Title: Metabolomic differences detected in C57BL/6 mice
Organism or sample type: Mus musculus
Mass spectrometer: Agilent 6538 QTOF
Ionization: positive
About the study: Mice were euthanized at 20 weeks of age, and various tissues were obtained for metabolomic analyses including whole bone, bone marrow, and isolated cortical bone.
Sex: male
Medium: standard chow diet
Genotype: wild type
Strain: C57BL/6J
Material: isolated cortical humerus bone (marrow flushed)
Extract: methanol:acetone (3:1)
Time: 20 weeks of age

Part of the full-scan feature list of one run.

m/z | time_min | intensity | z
121.086 | 0.28 | 5.4e3 | -
131.959 | 0.28 | 3.5e3 | -
107.070 | 0.28 | 2.6e3 | -
312.033 | 0.28 | 2.2e3 | -
252.959 | 0.28 | 1.9e3 | -
282.277 | 0.28 | 1.3e3 | -
162.992 | 0.30 | 8.6e3 | -
430.908 | 0.30 | 5.8e3 | -
566.880 | 0.30 | 4.4e3 | -
702.850 | 0.30 | 3.3e3 | 1
190.039 | 0.30 | 3.1e3 | -
770.841 | 0.30 | 2.9e3 | -
204.058 | 0.30 | 2.6e3 | -
104.104 | 0.30 | 2.2e3 | -
838.824 | 0.30 | 2.0e3 | -
216.918 | 0.30 | 1.8e3 | -
315.181 | 0.30 | 1.6e3 | -
311.002 | 0.30 | 1.5e3 | -
163.130 | 0.30 | 1.3e3 | -
502.931 | 0.30 | 1.1e3 | -
261.128 | 0.32 | 8.5e3 | 1
634.865 | 0.32 | 3.8e3 | -
203.061 | 0.32 | 1.8e3 | -
323.039 | 0.32 | 1.5e3 | -
373.225 | 0.32 | 1.3e3 | -
474.934 | 0.32 | 1.2e3 | -
365.133 | 0.32 | 1.0e3 | -
270.969 | 0.34 | 4.1e3 | -
268.958 | 0.34 | 2.4e3 | -
152.115 | 0.34 | 2.2e3 | -
515.882 | 0.34 | 1.4e3 | -
434.939 | 0.34 | 1.2e3 | -
148.979 | 0.34 | 1.2e3 | -
379.913 | 0.34 | 1.2e3 | -
371.206 | 0.34 | 1.1e3 | -
132.984 | 0.37 | 7.5e3 | -
362.917 | 0.37 | 6.0e3 | -
175.030 | 0.37 | 4.7e3 | -
160.031 | 0.37 | 3.0e3 | -
233.072 | 0.37 | 2.4e3 | -
268.257 | 0.37 | 1.7e3 | -
906.813 | 0.37 | 1.7e3 | -
190.155 | 0.37 | 1.2e3 | -
399.305 | 0.37 | 1.2e3 | -
184.977 | 0.39 | 7.1e3 | -
107.965 | 0.39 | 4.8e3 | -
164.139 | 0.39 | 3.4e3 | -
151.126 | 0.39 | 3.2e3 | -
166.133 | 0.39 | 1.8e3 | -
259.108 | 0.39 | 1.5e3 | -
165.009 | 0.39 | 1.5e3 | -
355.279 | 0.39 | 1.0e3 | -
270.975 | 0.41 | 3.8e3 | -
291.116 | 0.41 | 3.1e3 | -
273.160 | 0.41 | 2.1e3 | -
213.007 | 0.41 | 2.0e3 | -
499.046 | 0.41 | 1.6e3 | -
277.095 | 0.41 | 1.4e3 | -
265.955 | 0.41 | 1.1e3 | -
166.128 | 0.41 | 1.1e3 | -
423.125 | 0.41 | 1.1e3 | -
106.955 | 0.43 | 1.4e3 | -
542.919 | 0.43 | 1.3e3 | -
291.110 | 0.46 | 3.0e3 | 1
288.150 | 0.46 | 2.8e3 | -
289.119 | 0.46 | 2.4e3 | -
337.097 | 0.48 | 1.3e3 | -
176.062 | 0.50 | 6.6e3 | -
298.965 | 0.53 | 3.9e3 | -
255.054 | 0.53 | 3.6e3 | -
298.022 | 0.53 | 2.3e3 | -
269.985 | 0.53 | 2.0e3 | -
113.105 | 0.53 | 1.8e3 | -
295.936 | 0.53 | 1.1e3 | -
134.093 | 0.55 | 5.7e3 | -
349.176 | 0.55 | 1.8e3 | -
260.044 | 0.55 | 1.2e3 | -
267.113 | 0.57 | 2.1e3 | -
141.134 | 0.57 | 1.6e3 | -
174.010 | 0.57 | 1.4e3 | -
241.039 | 0.57 | 1.4e3 | -
328.223 | 0.57 | 1.2e3 | -
252.965 | 0.57 | 1.1e3 | -
463.296 | 0.57 | 1.1e3 | -
231.053 | 0.59 | 5.1e3 | -
191.024 | 0.59 | 1.9e3 | -
486.371 | 0.59 | 1.4e3 | -
140.124 | 0.59 | 1.2e3 | -
213.144 | 0.62 | 2.0e3 | -
198.988 | 0.62 | 1.6e3 | -
178.154 | 0.64 | 1.9e3 | -
109.081 | 0.64 | 1.3e3 | -
163.130 | 0.64 | 1.2e3 | -
320.949 | 0.64 | 1.1e3 | -
104.958 | 0.66 | 1.9e3 | -
189.010 | 0.66 | 1.7e3 | -
365.127 | 0.66 | 1.4e3 | -
296.289 | 0.66 | 1.2e3 | -
638.894 | 0.66 | 1.1e3 | -
213.139 | 0.68 | 1.8e3 | -
254.244 | 0.68 | 1.5e3 | -
167.147 | 0.68 | 1.3e3 | -
177.010 | 0.68 | 1.3e3 | -
149.110 | 0.68 | 1.2e3 | -
118.120 | 0.71 | 4.5e3 | -
188.026 | 0.71 | 3.1e3 | -
126.969 | 0.71 | 2.3e3 | -
205.038 | 0.71 | 1.6e3 | -
172.089 | 0.71 | 1.2e3 | -
279.090 | 0.71 | 1.1e3 | -
295.087 | 0.73 | 6.1e3 | -
319.145 | 0.73 | 3.3e3 | -
291.116 | 0.73 | 2.5e3 | -
315.187 | 0.73 | 1.4e3 | -
329.100 | 0.73 | 1.4e3 | -
212.140 | 0.75 | 7.5e3 | -
198.121 | 0.75 | 2.3e3 | -
355.141 | 0.75 | 2.0e3 | -
297.164 | 0.75 | 1.5e3 | -
215.139 | 0.75 | 1.4e3 | -
331.204 | 0.75 | 1.4e3 | -
100.953 | 0.75 | 1.3e3 | -
332.325 | 0.78 | 1.3e3 | -
282.271 | 0.78 | 1.3e3 | -
705.573 | 0.80 | 2.1e3 | -
471.099 | 0.82 | 6.1e3 | -
473.094 | 0.82 | 3.7e3 | -
192.155 | 0.82 | 1.9e3 | -
604.352 | 0.84 | 8.4e3 | -
172.112 | 0.84 | 7.7e3 | -
541.437 | 0.84 | 4.8e3 | -
497.409 | 0.84 | 3.6e3 | -
675.417 | 0.84 | 1.8e3 | -
585.462 | 0.87 | 4.6e3 | -
569.242 | 0.87 | 3.6e3 | -
421.310 | 0.89 | 7.9e3 | -
389.223 | 0.89 | 5.4e3 | -
500.353 | 0.89 | 5.0e3 | -
124.090 | 0.89 | 3.1e3 | -
288.156 | 0.89 | 2.3e3 | -
140.140 | 0.91 | 3.4e3 | -
133.084 | 1.00 | 8.7e3 | -
315.174 | 1.00 | 8.5e3 | -
823.364 | 1.00 | 8.4e3 | -
421.225 | 1.00 | 8.2e3 | -
482.398 | 1.00 | 8.0e3 | -
372.238 | 1.00 | 7.4e3 | -
277.210 | 1.00 | 7.3e3 | -
295.111 | 1.00 | 7.3e3 | -
509.284 | 1.00 | 7.1e3 | -
327.197 | 1.00 | 6.9e3 | -
700.547 | 1.00 | 6.7e3 | -
105.068 | 1.00 | 6.2e3 | -
226.152 | 1.00 | 6.2e3 | -
919.373 | 1.00 | 5.7e3 | -
867.372 | 1.00 | 5.6e3 | -
239.142 | 1.00 | 4.8e3 | -
387.188 | 1.00 | 4.4e3 | -
128.140 | 1.00 | 4.2e3 | -
129.051 | 1.00 | 4.2e3 | -
384.305 | 1.00 | 3.6e3 | -
778.556 | 1.02 | 6.5e3 | -
422.375 | 1.02 | 4.9e3 | -
728.575 | 1.02 | 4.7e3 | -
385.171 | 1.05 | 8.8e3 | -
408.250 | 1.05 | 6.6e3 | -
688.385 | 1.05 | 5.6e3 | -
301.122 | 1.07 | 5.0e3 | -
106.062 | 1.07 | 3.6e3 | -
305.130 | 1.09 | 5.5e3 | -
368.223 | 1.09 | 4.1e3 | -
730.557 | 1.12 | 5.9e3 | -
849.407 | 1.12 | 3.9e3 | -
573.157 | 1.12 | 3.7e3 | -
668.448 | 1.12 | 3.2e3 | -
340.227 | 1.14 | 8.2e3 | -
588.208 | 1.14 | 4.1e3 | -
412.251 | 1.14 | 3.8e3 | -
860.498 | 1.14 | 2.4e3 | -
735.330 | 1.14 | 2.2e3 | -
803.487 | 1.16 | 8.3e3 | -
703.505 | 1.16 | 3.3e3 | -
354.244 | 1.18 | 6.0e3 | -
561.544 | 1.18 | 5.7e3 | -
505.305 | 1.18 | 5.3e3 | -
555.306 | 1.18 | 3.0e3 | -
512.538 | 1.18 | 2.6e3 | -
786.494 | 1.18 | 2.0e3 | -
384.251 | 1.21 | 4.0e3 | -
592.425 | 1.21 | 1.9e3 | -
760.467 | 1.23 | 8.3e3 | -
758.579 | 1.23 | 5.8e3 | -
176.025 | 1.23 | 4.5e3 | -
456.272 | 1.23 | 3.6e3 | -
893.434 | 1.23 | 2.5e3 | -
441.148 | 1.23 | 2.2e3 | -
598.476 | 1.25 | 8.3e3 | 1
259.108 | 1.25 | 5.2e3 | -
611.349 | 1.25 | 4.4e3 | -
563.176 | 1.25 | 3.8e3 | -
606.217 | 1.25 | 3.7e3 | -
511.374 | 1.25 | 3.7e3 | -
156.135 | 1.25 | 3.0e3 | -
788.602 | 1.25 | 1.8e3 | -
556.569 | 1.27 | 5.0e3 | -
774.582 | 1.27 | 3.7e3 | -
502.276 | 1.27 | 3.0e3 | -
412.321 | 1.27 | 3.0e3 | -
276.111 | 1.27 | 2.7e3 | -
302.191 | 1.27 | 1.9e3 | -
267.056 | 1.30 | 8.6e3 | -
726.436 | 1.30 | 7.7e3 | -
852.589 | 1.30 | 7.6e3 | 1
335.159 | 1.30 | 7.0e3 | -
735.538 | 1.30 | 6.3e3 | -
380.218 | 1.30 | 4.8e3 | -
408.243 | 1.30 | 4.4e3 | -
636.444 | 1.30 | 3.7e3 | -
653.419 | 1.30 | 3.2e3 | -
903.518 | 1.30 | 2.6e3 | -
571.452 | 1.30 | 2.3e3 | -
655.376 | 1.32 | 7.3e3 | 1
643.509 | 1.32 | 5.2e3 | -
601.568 | 1.32 | 4.0e3 | -
812.553 | 1.32 | 3.5e3 | -
458.250 | 1.32 | 2.6e3 | -
209.036 | 1.32 | 2.5e3 | -
500.298 | 1.32 | 2.4e3 | -
829.513 | 1.32 | 2.4e3 | -
300.175 | 1.32 | 2.3e3 | -
684.549 | 1.32 | 2.3e3 | -
818.611 | 1.32 | 2.1e3 | -
121.037 | 1.34 | 6.8e3 | -
310.218 | 1.34 | 6.7e3 | -
790.557 | 1.34 | 6.4e3 | -
555.404 | 1.34 | 4.6e3 | -
242.136 | 1.34 | 3.7e3 | -
615.224 | 1.34 | 3.3e3 | -
832.481 | 1.34 | 3.3e3 | -
116.102 | 1.34 | 3.3e3 | -
331.204 | 1.34 | 2.1e3 | -
158.149 | 1.34 | 1.9e3 | -
372.252 | 1.37 | 5.9e3 | -
265.076 | 1.37 | 4.0e3 | -
253.158 | 1.37 | 3.8e3 | -
555.085 | 1.37 | 2.5e3 | -
341.113 | 1.39 | 4.3e3 | -
696.493 | 1.39 | 4.1e3 | -
114.088 | 1.39 | 3.8e3 | -
343.126 | 1.39 | 3.7e3 | -
139.100 | 1.39 | 3.6e3 | -
358.261 | 1.39 | 3.3e3 | -
232.085 | 1.39 | 3.1e3 | -
645.592 | 1.39 | 2.6e3 | -
355.226 | 1.39 | 2.1e3 | -
467.197 | 1.39 | 1.8e3 | -
287.053 | 1.41 | 7.3e3 | -
328.230 | 1.41 | 7.1e3 | -
297.086 | 1.41 | 5.0e3 | -
290.037 | 1.41 | 4.5e3 | -
220.090 | 1.41 | 3.4e3 | -
728.575 | 1.41 | 2.4e3 | -
536.334 | 1.41 | 2.3e3 | -
479.203 | 1.41 | 2.2e3 | -
192.020 | 1.43 | 5.1e3 | -
791.554 | 1.43 | 3.9e3 | -
401.051 | 1.43 | 3.7e3 | -
809.571 | 1.43 | 2.7e3 | -
599.429 | 1.43 | 2.6e3 | -
440.060 | 1.43 | 2.4e3 | -
287.059 | 1.46 | 8.1e3 | -
416.243 | 1.46 | 4.6e3 | -
357.025 | 1.46 | 4.3e3 | -
191.024 | 1.46 | 4.2e3 | -
206.075 | 1.46 | 3.4e3 | -
624.420 | 1.46 | 3.4e3 | -
348.163 | 1.46 | 2.9e3 | -
587.273 | 1.46 | 2.3e3 | -
425.009 | 1.48 | 5.3e3 | -
884.604 | 1.48 | 3.8e3 | -
469.033 | 1.48 | 3.8e3 | -
779.565 | 1.48 | 2.8e3 | -
567.253 | 1.48 | 1.9e3 | -
264.115 | 1.48 | 1.7e3 | -
875.501 | 1.50 | 4.2e3 | 1
712.481 | 1.50 | 3.9e3 | -
241.996 | 1.50 | 2.2e3 | -
703.523 | 1.50 | 2.0e3 | -
849.409 | 1.52 | 7.6e3 | 1
297.188 | 1.52 | 3.0e3 | -
917.396 | 1.52 | 2.8e3 | -
401.281 | 1.52 | 2.8e3 | -
354.008 | 1.52 | 2.7e3 | -
772.599 | 1.52 | 2.3e3 | -
177.010 | 1.52 | 2.3e3 | -
835.574 | 1.52 | 1.6e3 | -
663.485 | 1.55 | 3.7e3 | -
492.997 | 1.55 | 1.7e3 | -
386.230 | 1.57 | 8.0e3 | -
414.266 | 1.57 | 7.5e3 | -
137.102 | 1.57 | 6.4e3 | -
845.635 | 1.57 | 4.4e3 | -
240.176 | 1.57 | 3.3e3 | -
142.979 | 1.57 | 1.4e3 | -
532.323 | 1.59 | 6.8e3 | -
309.985 | 1.59 | 3.8e3 | -
981.484 | 1.59 | 2.8e3 | -
512.404 | 1.59 | 2.1e3 | -
913.501 | 1.62 | 4.8e3 | 1
785.490 | 1.64 | 8.5e3 | 1
822.596 | 1.64 | 6.6e3 | -
788.456 | 1.64 | 4.8e3 | 1
504.297 | 1.64 | 4.5e3 | -
364.164 | 1.64 | 3.1e3 | -
287.142 | 1.64 | 2.5e3 | -
445.307 | 1.64 | 2.3e3 | -
116.102 | 1.64 | 1.7e3 | -
148.979 | 1.64 | 1.4e3 | -
893.433 | 1.66 | 8.8e3 | 1
826.451 | 1.66 | 8.0e3 | 1
760.572 | 1.66 | 3.1e3 | -
1029.407 | 1.66 | 2.1e3 | -
387.235 | 1.66 | 2.0e3 | -
587.273 | 1.66 | 1.7e3 | -
190.121 | 1.68 | 6.1e3 | -
961.420 | 1.68 | 4.3e3 | -
314.995 | 1.68 | 4.0e3 | -
162.992 | 1.68 | 4.0e3 | -
317.153 | 1.68 | 2.1e3 | -
113.105 | 1.68 | 1.8e3 | -
743.444 | 1.68 | 1.7e3 | -
107.070 | 1.68 | 1.3e3 | -
463.776 | 1.71 | 3.1e3 | -
933.489 | 1.71 | 1.9e3 | -
866.502 | 1.71 | 1.5e3 | -
217.205 | 1.73 | 6.2e3 | -
257.097 | 1.73 | 4.4e3 | -
126.969 | 1.73 | 2.5e3 | -
421.232 | 1.73 | 2.2e3 | -
721.570 | 1.73 | 2.0e3 | -
425.124 | 1.73 | 1.9e3 | -
331.204 | 1.73 | 1.4e3 | -
601.312 | 1.73 | 1.4e3 | -
895.440 | 1.73 | 1.4e3 | -
458.287 | 1.75 | 4.9e3 | 1
200.123 | 1.75 | 3.2e3 | -
126.973 | 1.75 | 2.3e3 | -
898.596 | 1.77 | 5.7e3 | 1
621.425 | 1.77 | 4.1e3 | -
830.515 | 1.77 | 3.1e3 | -
161.013 | 1.77 | 1.7e3 | -
829.513 | 1.80 | 6.0e3 | 1
430.259 | 1.80 | 5.7e3 | 1
362.924 | 1.80 | 5.6e3 | -
285.294 | 1.80 | 2.0e3 | -
464.278 | 1.80 | 2.0e3 | -
818.611 | 1.80 | 1.4e3 | -
831.477 | 1.82 | 7.4e3 | -
175.030 | 1.82 | 3.9e3 | -
510.250 | 1.82 | 3.6e3 | -
886.589 | 1.82 | 3.3e3 | -
542.919 | 1.82 | 3.1e3 | -
176.062 | 1.82 | 3.1e3 | -
360.357 | 1.82 | 3.0e3 | -
790.566 | 1.82 | 2.3e3 | -
112.072 | 1.82 | 2.3e3 | -
853.595 | 1.82 | 1.9e3 | -
919.523 | 1.82 | 1.8e3 | -
255.054 | 1.82 | 1.8e3 | -
402.264 | 1.82 | 1.7e3 | -
162.996 | 1.84 | 4.3e3 | -
451.205 | 1.84 | 3.2e3 | -
906.514 | 1.84 | 2.9e3 | -
295.087 | 1.84 | 2.7e3 | -
548.321 | 1.84 | 2.6e3 | -
1073.438 | 1.84 | 1.5e3 | -
188.026 | 1.84 | 1.3e3 | -
937.457 | 1.86 | 5.8e3 | 1
326.373 | 1.86 | 5.0e3 | -
184.977 | 1.86 | 4.7e3 | -
824.682 | 1.86 | 4.0e3 | -
162.047 | 1.86 | 3.9e3 | -
1005.447 | 1.86 | 2.9e3 | 1
507.324 | 1.86 | 2.8e3 | -
683.430 | 1.86 | 1.8e3 | -
422.317 | 1.86 | 1.4e3 | -
412.237 | 1.89 | 8.5e3 | 2
756.492 | 1.89 | 6.6e3 | -
604.438 | 1.89 | 4.5e3 | -
305.148 | 1.89 | 4.4e3 | -
233.093 | 1.89 | 2.4e3 | -
1025.513 | 1.89 | 1.2e3 | -
388.235 | 1.91 | 7.6e3 | 1
822.476 | 1.91 | 3.9e3 | -
177.107 | 1.91 | 3.1e3 | -
364.157 | 1.91 | 3.0e3 | -
554.282 | 1.91 | 2.9e3 | -
303.171 | 1.91 | 2.8e3 | -
270.311 | 1.91 | 2.7e3 | -
746.881 | 1.91 | 2.6e3 | -
